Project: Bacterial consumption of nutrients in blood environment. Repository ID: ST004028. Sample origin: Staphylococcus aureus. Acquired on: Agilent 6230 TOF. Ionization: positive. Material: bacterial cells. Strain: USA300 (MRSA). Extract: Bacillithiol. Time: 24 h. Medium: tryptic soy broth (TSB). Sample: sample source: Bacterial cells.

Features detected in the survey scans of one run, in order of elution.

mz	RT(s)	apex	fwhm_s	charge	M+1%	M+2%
316.243	775	7.1e3	10	-	-	-
144.123	775	5.9e3	38	-	-	-
273.236	776	2.3e4	5	-	-	-
407.288	776	2.0e4	4	-	-	-
643.350	776	1.7e4	7	1	42	-
244.218	776	9.5e3	4	-	-	-
195.118	776	8.6e3	4	-	-	-
249.177	776	8.3e3	5	-	-	-
199.133	776	6.6e3	16	-	-	-
479.304	776	6.1e3	5	-	-	-
669.367	777	8.3e3	12	1	56	-
258.235	778	1.8e4	8	-	-	-
272.250	778	1.6e4	4	-	-	-
193.097	778	8.7e3	8	-	-	-
314.262	778	8.2e3	5	-	-	-
451.309	779	5.3e4	5	1	29	-
216.223	779	2.0e4	4	-	-	-
270.234	780	9.3e3	5	-	-	-
328.287	780	8.6e3	13	-	-	-
256.218	780	8.0e3	4	-	-	-
421.296	780	7.7e3	5	-	-	-
448.270	780	7.5e3	8	-	-	-
744.364	780	5.9e3	10	-	-	-
215.227	781	8.0e3	4	-	-	-
335.299	782	2.6e4	6	-	-	-
316.277	782	2.1e4	5	-	-	-
429.269	782	1.4e4	7	-	-	-
430.260	782	7.8e3	6	-	-	-
467.303	782	7.6e3	12	-	-	-
209.135	782	6.9e3	4	-	-	-
833.399	782	6.8e3	183	-	-	-
1041.460	782	6.3e3	18	-	-	-
259.266	783	3.0e4	5	-	-	-
477.323	783	2.2e4	6	1	36	-
121.621	783	1.1e4	4	-	-	-
244.208	783	7.5e3	4	-	-	-
233.250	783	7.0e3	8	-	-	-
240.223	785	1.9e4	6	-	-	-
132.107	785	1.0e4	27	-	-	-
461.295	785	6.4e3	8	-	-	-
